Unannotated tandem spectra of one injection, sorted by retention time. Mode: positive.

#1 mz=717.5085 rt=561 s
# m/z	intensidad
117.0901	333
133.0838	84
157.1228	94
159.1362	70
175.1336	81
184.0724	168
220.2189	73
233.1718	218
255.1543	83
292.2139	85
321.1410	70
339.2913	103
389.2521	74
423.1843	83
465.3676	83
467.1924	74
500.3749	83
523.2533	85
556.4703	73
563.3583	88
575.5028	999
576.5100	450
577.5193	205
597.3309	102
701.4911	127
702.5003	78
714.4752	101
715.4761	190

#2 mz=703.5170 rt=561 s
# m/z	intensidad
115.0736	95
117.0901	146
118.0943	98
137.1103	60
175.1351	83
184.0718	999
186.1210	127
233.1759	196
291.0562	60
291.2170	86
295.2282	65
339.2885	178
364.2607	230
377.3342	158
425.1405	111
468.3078	60
477.2887	63
522.4635	119
540.4608	803
541.4738	283
542.4674	169
679.4503	107
687.4712	168
695.0061	76
701.3607	163
701.4620	130
701.5104	99
703.5136	218

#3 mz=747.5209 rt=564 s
# m/z	intensidad
113.1315	73
133.0829	83
155.0117	58
163.1034	61
164.0065	136
183.1363	64
184.0733	576
201.1600	70
209.1527	74
235.1476	57
265.1419	58
293.2094	110
305.0585	60
311.2871	91
313.2923	83
339.9994	63
349.1286	76
359.2516	63
425.1454	75
526.3837	58
604.5359	91
606.5742	59
703.4814	79
744.5830	58
745.3918	150
745.4722	81
745.5565	179
747.5262	999

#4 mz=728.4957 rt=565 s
# m/z	intensidad
115.0773	348
117.0898	171
157.1199	130
171.1177	131
173.1368	166
184.0685	197
185.1170	315
186.1214	158
191.1766	156
216.1398	149
227.1337	128
243.1566	146
337.2743	193
339.2917	213
387.2344	188
398.3961	167
423.3169	153
445.2787	142
447.2816	248
483.3393	143
585.4017	218
666.4860	193
679.4589	146
684.9664	130
724.4743	237
726.4821	129
726.5277	185
728.4921	999

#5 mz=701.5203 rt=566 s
# m/z	intensidad
115.0738	319
133.0879	317
157.1243	177
175.1331	446
184.0738	987
233.1762	366
273.1819	303
311.2926	999
312.3009	386
331.0506	179
339.2886	555
349.0537	299
367.0647	816
369.0804	283
377.1187	290
405.1064	299
423.1316	963
424.1328	325
425.1373	347
479.1849	175
540.4523	557
553.2650	270
558.4250	165
563.3769	235
585.4119	269
586.4045	175
698.5399	441
699.5333	397

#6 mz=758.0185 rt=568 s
# m/z	intensidad
117.0900	117
175.1314	129
176.1395	48
184.0724	999
185.0753	52
186.1227	89
231.2100	60
267.1740	50
291.2090	91
389.2544	52
397.3763	56
447.2992	135
448.2994	63
505.3358	91
511.8791	50
549.5075	55
560.5094	56
561.5056	55
722.5591	96
737.5068	70
739.5097	65
755.0306	48
755.4422	77
755.4765	76
755.5419	201
756.4360	51
756.5051	50
758.0271	480

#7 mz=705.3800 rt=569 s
# m/z	intensidad
117.0903	30
175.1343	44
184.0726	389
233.1747	36
339.2901	89
361.1605	173
362.1643	44
365.1278	64
368.0712	29
419.1620	35
420.1803	33
447.1964	69
447.2943	41
476.2326	156
477.2393	50
505.3189	46
605.3343	38
621.4180	43
641.4374	34
649.3160	108
650.3285	36
651.3313	44
679.4570	33
702.4568	47
702.9465	32
703.4799	75
703.5305	89
705.3818	999

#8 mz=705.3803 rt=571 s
# m/z	intensidad
97.0996	93
117.0903	130
184.0721	801
185.0655	117
229.1572	103
309.2758	99
313.0183	109
361.1643	273
365.1376	219
371.2293	95
438.2848	107
447.2976	160
476.2462	133
477.2390	130
496.8203	126
505.3350	172
541.4569	106
549.2560	114
561.4760	104
563.3740	129
563.5073	107
583.3902	92
621.3728	91
621.4225	106
649.3205	208
702.4672	177
703.5263	337
705.3811	999

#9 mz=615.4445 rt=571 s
# m/z	intensidad
89.0613	57
109.0957	36
119.0842	42
124.0847	31
137.1230	33
138.0559	75
143.0801	31
167.1022	45
211.1346	36
221.1394	37
235.1687	44
237.0387	36
261.1355	36
269.2441	41
280.2664	32
291.1868	31
309.2721	77
311.2798	66
311.3055	34
387.2393	52
407.3347	33
459.3387	31
555.3224	32
601.3963	34
601.4812	34
612.4333	41
613.4677	116
615.4443	999

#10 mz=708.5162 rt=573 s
# m/z	intensidad
159.1341	594
180.1052	377
184.0702	878
185.1529	418
203.1244	644
233.1714	999
234.1780	325
244.1650	295
261.1732	523
287.1878	509
291.2164	432
293.2118	297
366.1404	316
395.2582	476
526.4336	377
543.4466	341
679.4608	352
684.9488	314
699.1952	333
705.3362	402
705.3831	550
705.8003	330
706.1316	449
706.3920	523
706.4955	608
706.5765	352
706.8035	421
708.5098	815

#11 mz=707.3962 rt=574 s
# m/z	intensidad
87.0432	31
133.0838	18
135.1149	23
164.0058	14
184.0749	37
279.1818	15
295.0099	18
297.0265	17
309.2916	15
314.0228	15
365.1380	15
370.0874	19
389.2507	21
496.8262	15
505.2919	16
563.3778	17
577.2623	53
578.2823	16
595.2773	19
596.2592	14
607.3398	23
651.3369	155
652.3344	38
653.3334	17
704.5399	31
705.3837	61
705.4952	25
707.3983	999

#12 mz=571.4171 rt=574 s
# m/z	intensidad
124.0742	89
124.9388	64
136.1186	73
143.0835	62
147.1182	104
153.0866	79
167.1427	70
179.1115	60
207.0841	53
223.1556	55
247.1207	104
253.0053	49
258.2153	58
269.2424	57
277.1991	61
279.2350	66
312.3014	88
327.2670	70
340.2897	63
415.2107	58
459.3336	53
461.3976	70
485.3550	51
505.3473	58
554.4449	52
569.3635	93
569.4272	152
571.4146	999

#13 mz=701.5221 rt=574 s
# m/z	intensidad
117.0916	62
133.0844	86
157.1231	54
175.1327	105
184.0730	126
233.1734	89
249.0008	85
295.0083	412
296.0114	102
311.2937	68
313.0180	919
314.0227	171
339.2904	83
351.0681	139
369.0787	999
370.0862	156
425.1427	916
426.1434	189
481.2053	597
482.2061	141
505.3326	62
509.2736	81
555.2799	110
611.3420	145
612.3397	54
621.4158	73
699.4773	55
701.5175	84

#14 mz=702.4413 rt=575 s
# m/z	intensidad
177.0168	52
184.0692	31
221.0105	45
223.0222	191
234.9845	41
249.0011	177
251.0187	42
267.0121	198
268.0126	43
276.9969	88
295.0077	999
296.0122	129
297.0142	26
311.0023	40
313.0178	723
314.0195	142
315.0267	46
333.0308	33
339.2880	29
351.0721	63
369.0812	267
370.0820	58
379.1409	34
425.1450	128
426.1422	35
481.2039	32
563.4993	25
702.4391	53

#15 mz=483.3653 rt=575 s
# m/z	intensidad
121.0992	66
123.0841	53
137.0935	63
157.1215	67
165.0826	81
167.0803	62
187.0452	69
216.1096	63
233.1091	55
235.1258	40
237.2113	56
241.0740	51
365.2568	50
381.2499	47
399.3551	48
437.3382	43
443.3431	49
463.3503	48
480.3536	40
481.3673	225
483.3630	999

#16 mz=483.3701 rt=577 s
# m/z	intensidad
103.0711	44
161.1222	45
181.0260	41
199.0769	38
225.1251	57
278.1855	42
325.2427	34
339.2091	42
385.2711	41
399.2815	50
439.3331	59
481.3192	50
481.3593	62
483.3739	999

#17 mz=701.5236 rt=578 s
# m/z	intensidad
117.0923	120
173.1177	150
175.1313	400
184.0728	545
233.1751	288
291.2234	112
295.0045	342
311.0032	104
313.0169	999
339.2849	287
340.2920	140
351.0697	114
369.0788	837
370.0820	203
379.1411	248
389.0937	99
397.1428	106
409.2681	102
425.1442	914
426.1426	144
435.2034	127
453.2069	251
481.2087	516
506.3264	131
509.2724	414
537.2634	286
555.2825	104
611.3450	279

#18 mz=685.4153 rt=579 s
# m/z	intensidad
95.0828	98
177.0139	108
194.0260	107
221.0077	126
223.0258	348
225.0348	234
241.0395	117
249.0017	665
251.0174	134
267.0134	735
280.9984	115
295.0070	917
296.0117	358
297.0240	728
297.2097	102
298.0270	161
305.0617	145
313.0190	999
314.0168	98
315.0335	618
323.0827	189
333.0436	113
355.2546	133
369.0829	238
372.1034	111
397.2112	139
425.1356	145
683.4580	140

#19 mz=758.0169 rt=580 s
# m/z	intensidad
117.0887	76
132.8804	34
137.1047	39
149.1013	36
175.1331	107
183.2100	36
184.0727	999
185.0757	71
233.1753	42
294.2423	33
300.2859	41
313.1924	36
331.2079	40
384.3417	38
447.2894	67
448.2797	37
503.3161	36
505.3344	85
563.3743	77
564.3878	41
621.4057	51
737.5207	40
738.5287	40
755.5280	59
755.5586	80
755.6066	59
756.5077	504
758.0156	430

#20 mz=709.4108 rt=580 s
# m/z	intensidad
297.0224	15
298.0288	13
315.0349	15
316.0376	12
317.0376	12
333.0395	9
365.1401	17
505.2758	10
523.2048	8
551.2806	9
577.2604	23
578.2653	19
579.2784	54
580.2811	20
595.2708	18
597.2878	17
607.3401	10
633.3264	14
634.3290	10
651.3345	81
652.3372	20
653.3491	79
654.3492	33
706.1512	15
706.4761	13
707.1413	19
707.3966	460
709.4121	999

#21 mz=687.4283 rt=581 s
# m/z	intensidad
205.0165	60
207.0266	145
211.0238	74
223.0217	217
225.0373	189
248.9994	190
251.0184	161
255.0100	79
267.0142	92
267.0878	72
279.0062	47
283.0104	56
295.0076	151
296.0094	46
297.0232	999
298.0262	172
299.0225	47
301.0208	83
313.0189	111
314.0191	49
315.0331	640
316.0368	106
333.0528	47
369.0785	57
371.0984	81
549.4824	160
685.5132	54
687.4301	58

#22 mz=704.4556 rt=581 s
# m/z	intensidad
184.0721	74
223.0223	119
225.0373	126
249.0023	115
251.0171	76
267.0160	116
269.0268	135
295.0078	346
296.0114	55
297.0240	849
298.0262	127
313.0191	315
315.0330	999
316.0356	127
323.0745	80
333.0361	77
351.0670	52
365.1343	63
369.0790	147
370.0842	49
371.1004	170
427.1594	148
481.2072	47
483.2230	55
651.3357	142
679.4614	46
701.4585	64
702.4594	72

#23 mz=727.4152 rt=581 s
# m/z	intensidad
83.0851	40
151.1533	44
203.1592	56
278.2496	45
291.2352	53
306.0392	47
313.0169	88
334.0254	44
339.0384	52
362.2795	51
364.2487	44
403.1823	57
413.2733	55
509.4044	44
611.2830	44
666.4923	60
668.3380	96
671.3708	131
672.3517	42
723.3881	172
723.4774	59
724.3942	589
724.4834	123
724.9664	116
725.3916	299
725.5131	97
725.5662	82
727.4153	999

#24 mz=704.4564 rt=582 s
# m/z	intensidad
175.1325	39
179.0345	61
207.0263	39
223.0220	38
225.0378	168
226.0445	36
249.0003	123
251.0161	108
252.0212	33
267.0117	129
269.0283	53
279.0121	40
295.0094	189
297.0236	999
298.0267	128
313.0186	151
315.0331	820
316.0365	148
323.0741	92
333.0390	75
369.0787	33
371.0951	197
372.0993	49
379.1412	44
427.1583	81
577.2581	45
651.3362	130
702.4541	49

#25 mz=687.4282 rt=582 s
# m/z	intensidad
205.0139	39
207.0256	75
211.0210	33
223.0230	44
225.0377	222
226.0449	34
237.2237	29
249.0012	58
251.0188	153
267.0120	39
269.0326	66
279.0131	53
280.0124	28
287.0390	31
295.0078	40
297.0227	999
298.0240	72
301.0183	36
313.0172	78
315.0322	617
316.0344	116
317.0414	29
333.0399	34
371.0956	107
371.2480	29
427.1601	55
549.4918	41
687.4219	44

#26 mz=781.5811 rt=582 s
# m/z	intensidad
115.0755	395
117.0920	578
157.1212	251
175.1345	857
184.0744	951
186.1216	246
195.1448	282
215.1607	216
233.1729	767
244.1627	225
291.2169	476
309.2233	179
349.2563	346
371.2366	190
389.2391	190
393.2987	240
407.2964	190
425.3063	176
447.2966	511
465.3412	231
523.3890	185
563.4028	187
621.4176	392
709.4059	181
710.4117	204
773.5692	181
778.4847	201
779.4532	999

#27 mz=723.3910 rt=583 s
# m/z	intensidad
267.0853	13
324.1519	9
333.0352	23
334.0381	10
337.1014	58
361.1061	9
368.1505	8
389.1013	9
413.2635	14
424.2004	19
519.2309	8
521.2682	14
555.2053	26
556.2079	9
593.2538	21
593.3256	8
599.4217	15
611.2682	48
612.2618	19
621.3337	11
665.3516	9
667.3277	197
668.3333	77
669.3342	15
720.3969	7
721.4122	44
721.5018	16
723.3909	999

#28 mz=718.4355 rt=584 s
# m/z	intensidad
184.0730	75
211.0230	71
237.0054	88
239.0910	278
255.0178	125
264.9986	122
265.9996	71
267.0855	158
283.0078	92
293.0634	166
295.1541	286
311.0016	180
311.0777	240
323.1457	398
324.1540	81
325.2001	142
337.0843	98
339.0692	93
349.1290	137
367.0652	90
367.1367	313
397.2208	172
423.1995	999
424.2064	164
497.2739	184
525.2698	103
575.5059	72
715.4844	77

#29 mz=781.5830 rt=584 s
# m/z	intensidad
115.0745	193
117.0905	155
157.1226	152
175.1309	587
184.0719	179
186.1220	179
215.1464	225
233.1730	561
234.1792	91
244.1653	146
273.1996	107
291.2189	537
389.2579	138
393.2975	999
407.3034	104
413.2678	393
414.2639	105
447.2914	172
465.3346	112
483.3478	98
505.3345	222
563.3710	92
621.4193	88
679.4559	91
737.4902	119
773.5678	101
779.4526	428
781.5918	140

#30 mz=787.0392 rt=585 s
# m/z	intensidad
117.0906	303
157.1231	180
175.1327	179
184.0731	286
186.1251	184
215.1428	275
233.1725	225
244.1673	105
273.1868	159
291.2133	115
302.2094	182
302.7079	79
389.2543	127
390.2527	97
393.2983	82
447.2896	179
448.2969	126
487.3243	89
505.3339	240
563.3765	133
564.3790	96
621.4143	155
679.4657	111
680.4700	79
783.5807	88
784.5630	262
785.0566	106
787.0412	999

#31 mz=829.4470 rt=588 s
# m/z	intensidad
125.0942	63
137.1076	70
159.1400	80
171.1369	83
233.1675	84
275.1992	82
275.2820	66
302.2003	62
323.0021	95
333.1301	66
349.2561	65
355.2928	63
365.1383	88
369.0220	104
383.0840	80
407.0538	64
407.2085	99
437.3606	82
469.1058	65
489.3507	78
495.3698	65
650.5980	104
773.3760	173
825.9811	78
826.5812	172
827.4911	115
827.6019	156
829.4435	999

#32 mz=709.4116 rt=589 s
# m/z	intensidad
107.0481	26
125.1322	27
184.0670	30
186.0728	27
223.0235	23
226.0473	23
227.1338	26
275.1893	29
297.0255	30
306.2485	21
315.0309	24
365.1311	63
367.1321	23
397.3829	34
413.2603	29
579.2729	37
597.2889	25
653.3417	89
654.3529	31
676.5874	23
705.5344	26
706.1359	31
706.4800	36
707.1494	40
707.3978	57
707.4684	35
707.5413	42
709.4142	999

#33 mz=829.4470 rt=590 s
# m/z	intensidad
123.1156	57
135.1154	80
137.0977	68
141.0921	54
149.0974	68
177.1110	74
184.0750	131
185.0753	52
227.1819	61
239.1237	51
259.0356	63
305.1391	52
309.2847	51
314.2744	52
363.0035	56
365.1407	103
395.3679	54
407.2030	144
447.2914	57
455.3394	60
484.3810	155
543.2517	76
545.2322	67
699.3208	80
755.3839	123
827.5158	58
827.6130	115
829.4473	999

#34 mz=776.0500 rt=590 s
# m/z	intensidad
115.0754	349
117.0931	331
173.1145	212
175.1316	855
184.0705	503
231.1595	234
233.1753	658
279.2448	211
349.0630	406
349.2523	288
389.2531	214
395.1334	237
405.1268	314
422.3525	211
423.1221	457
423.1692	296
433.1893	274
479.1878	837
507.2608	242
535.2509	999
553.2668	404
609.3237	522
610.3223	265
737.5002	220
773.5044	239
773.6047	283
774.4273	225
774.5197	280

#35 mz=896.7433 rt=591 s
# m/z	intensidad
135.1265	74
151.1089	70
155.1062	63
162.1414	65
184.0750	86
221.1452	75
227.1231	88
237.2160	65
283.2629	999
283.2973	107
284.2642	120
285.2692	86
315.3014	105
320.8697	78
389.2622	82
413.3712	66
459.2953	69
483.1014	64
547.4021	72
575.2147	69
731.4595	66
740.4294	63
892.4751	64
893.5958	104
893.6450	114
894.4562	67
894.6081	82
896.7395	210

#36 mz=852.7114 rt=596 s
# m/z	intensidad
133.0926	84
171.1115	71
177.1122	166
195.0905	65
222.8855	68
235.1233	70
283.2615	999
284.2715	184
298.2217	73
349.2607	66
421.3264	98
447.2915	77
505.3513	133
506.3578	73
507.4066	70
565.5102	68
575.5024	68
652.5920	88
688.5905	104
772.5138	79
807.9894	82
816.0523	68
837.5540	66
849.4476	72
849.7114	71
850.6431	104
850.6990	73
852.7073	318

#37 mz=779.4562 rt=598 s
# m/z	intensidad
99.0784	38
115.0728	38
157.1236	34
161.1313	25
184.0739	168
195.1227	24
197.1626	23
209.1194	32
231.1702	26
233.1727	49
247.1398	27
349.2612	24
361.2771	27
429.2866	27
465.3808	25
579.4053	24
605.3466	27
621.3214	28
678.3776	24
679.4446	30
705.3760	38
723.4017	39
747.9243	24
775.4257	38
776.4338	36
776.4780	31
777.4768	61
779.4521	999

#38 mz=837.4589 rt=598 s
# m/z	intensidad
121.0959	68
157.1178	90
175.1060	64
193.1786	69
195.1003	69
212.1279	69
224.1620	64
239.1572	92
273.1835	92
283.1519	70
283.2562	121
309.2780	311
309.3104	68
310.2795	262
471.2476	75
491.3600	79
495.4169	75
735.3936	278
736.4080	219
737.4382	66
737.4909	69
781.3749	89
799.5258	77
833.4456	93
835.3998	64
835.5677	199
835.7079	99
837.4612	999

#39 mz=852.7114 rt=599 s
# m/z	intensidad
97.1021	49
113.1317	33
133.0844	42
175.1326	43
213.1695	34
219.1291	44
221.1485	37
227.1319	48
227.2322	40
227.9499	33
255.1923	36
259.1548	36
283.2607	999
284.2609	121
285.2599	41
383.2561	41
390.9786	37
426.2847	36
483.0346	33
575.4919	41
597.4508	37
635.5761	40
679.4349	40
825.4932	39
849.4437	42
849.5923	45
850.6227	34
852.7072	161

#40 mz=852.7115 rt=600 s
# m/z	intensidad
121.0941	40
186.0840	40
187.1463	41
216.9229	42
223.0612	54
231.1674	56
244.0934	44
283.2626	999
284.2645	184
287.1468	40
291.2176	43
371.3213	42
416.3502	56
423.0835	43
507.4039	63
534.3428	40
546.3978	42
556.8436	48
573.4828	58
597.4528	48
669.2966	44
672.5160	41
815.5554	82
816.0521	117
849.6404	82
849.7036	40
850.5949	72
852.7117	269

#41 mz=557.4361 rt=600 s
# m/z	intensidad
79.0560	56
81.0723	43
137.0554	39
149.0238	33
153.0877	38
163.0747	37
191.1031	49
233.1053	44
255.2400	65
260.1455	30
269.2245	35
283.1782	39
294.2749	29
317.1719	31
337.1010	33
400.3145	35
461.3973	33
464.2511	29
521.4427	33
540.4543	28
555.3434	54
555.4188	160
555.4697	37
555.5710	48
557.4363	999

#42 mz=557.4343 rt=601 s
# m/z	intensidad
98.0571	70
109.1043	100
120.0895	61
154.0939	62
176.1335	58
187.0290	55
190.1095	70
193.1227	105
195.0999	49
209.1122	147
237.2167	52
250.1469	91
259.1185	60
261.1080	89
300.0618	55
303.1459	62
311.2875	68
375.2004	49
376.0828	77
432.3997	84
492.2704	48
492.3513	49
541.4599	49
555.4180	350
557.4333	999

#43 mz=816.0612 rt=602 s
# m/z	intensidad
117.0898	130
157.1236	72
175.1322	155
186.1241	260
215.1432	199
233.1732	77
244.1654	179
264.1801	44
273.1851	136
291.2162	52
302.2040	53
302.7067	49
313.1964	45
331.2227	71
389.2471	148
447.2908	153
505.3353	119
563.3734	142
621.4193	100
622.4167	52
679.4590	112
680.4688	63
737.4988	99
795.5393	52
813.0854	161
813.5843	328
814.0803	138
816.0612	999

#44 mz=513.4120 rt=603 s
# m/z	intensidad
121.0669	37
135.1144	35
158.0944	31
163.1212	37
167.0698	43
173.1327	33
184.9831	55
196.1607	44
260.2018	37
371.2547	35
511.3066	30
511.3647	49
511.4091	71
513.4111	999

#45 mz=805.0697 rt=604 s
# m/z	intensidad
115.0741	448
117.0899	809
175.1307	999
233.1740	898
270.7038	203
283.2646	754
291.2121	202
313.0088	237
341.0064	319
359.0175	222
365.1391	241
389.2487	320
415.0826	523
447.2956	384
448.2841	223
471.1483	262
505.3282	419
527.2094	578
528.2155	245
529.2133	217
563.3793	237
679.4492	295
713.4044	571
714.4075	198
732.5402	201
736.5438	379
789.5686	206
803.5240	333

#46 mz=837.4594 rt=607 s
# m/z	intensidad
99.0788	15
115.0774	13
161.1300	19
175.1153	12
186.1221	16
309.2785	123
310.2796	26
311.2859	21
337.0999	13
351.0793	17
367.2666	16
447.2921	24
482.2069	13
520.4035	13
537.2782	21
538.2679	35
612.3378	13
639.3390	13
640.3265	26
737.4877	17
781.4048	42
782.3972	21
833.6918	19
834.6920	22
835.4813	136
835.5831	34
835.7055	31
837.4601	999

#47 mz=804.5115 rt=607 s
# m/z	intensidad
81.0719	125
115.0739	126
117.0897	272
175.1313	170
233.1754	211
269.0264	236
280.0192	108
283.2623	999
284.2578	118
295.0070	156
341.0114	918
343.0971	114
355.0228	321
359.0201	221
365.1317	179
389.2453	148
397.0879	211
415.0828	221
447.2866	232
471.1440	157
472.1539	158
505.3355	138
527.2130	121
563.3743	161
621.4427	139
747.4943	119
801.0458	133
801.5975	127

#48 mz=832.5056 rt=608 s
# m/z	intensidad
133.0866	125
175.1315	145
279.0814	112
295.0075	95
309.2761	726
310.2812	130
311.2919	102
323.0144	148
335.1514	179
337.2335	87
341.0100	141
367.0256	83
369.0002	99
379.1424	159
381.1419	81
385.3488	83
407.1358	176
435.1993	156
439.0890	102
481.2013	394
537.2707	999
538.2608	97
611.3546	85
639.3322	849
640.3293	129
641.3294	90
829.6180	206
830.5793	88

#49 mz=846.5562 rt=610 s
# m/z	intensidad
177.1205	71
227.1254	74
249.1053	61
293.2054	60
339.0182	58
355.0288	999
356.0308	231
373.0403	63
376.1949	56
389.2547	64
401.2963	60
411.0899	484
413.0886	53
415.3170	94
429.0945	103
429.3770	48
467.1567	140
486.1721	52
541.2222	306
542.2279	53
597.2821	131
598.2924	131
727.4244	52
815.5873	57
843.5922	136
843.6579	89
843.9824	50
844.5858	113

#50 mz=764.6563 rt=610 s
# m/z	intensidad
123.0911	38
154.0515	48
177.1152	60
184.0706	363
185.0751	54
213.1654	38
215.1746	40
223.0580	42
247.2440	38
260.2365	96
263.2036	40
283.2620	999
284.2621	246
291.2161	37
307.0451	39
309.2498	42
337.0981	155
338.2730	38
389.3355	41
430.2911	54
481.3379	37
552.8716	38
570.5287	63
576.5337	50
761.5228	79
762.4980	41
762.5554	61
764.6614	130

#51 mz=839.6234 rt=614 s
# m/z	intensidad
115.0756	190
117.0917	745
157.1211	259
175.1322	700
186.1189	130
204.1529	249
233.1727	760
234.1758	308
244.1628	160
273.1834	299
291.2151	192
309.2231	149
331.2245	146
349.2523	125
407.2958	131
447.2927	264
483.3495	131
505.3242	215
561.3635	157
563.3826	212
564.3828	122
621.4136	161
679.4572	165
795.5475	155
796.5576	118
836.4805	124
836.5692	142
837.4633	999

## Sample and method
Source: Homo sapiens
Acquired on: maXis
Study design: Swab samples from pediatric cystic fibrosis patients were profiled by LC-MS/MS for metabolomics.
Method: maXis LC-MS/MS
Clinical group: pediatric cystic fibrosis
Data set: Pediatric CF samples
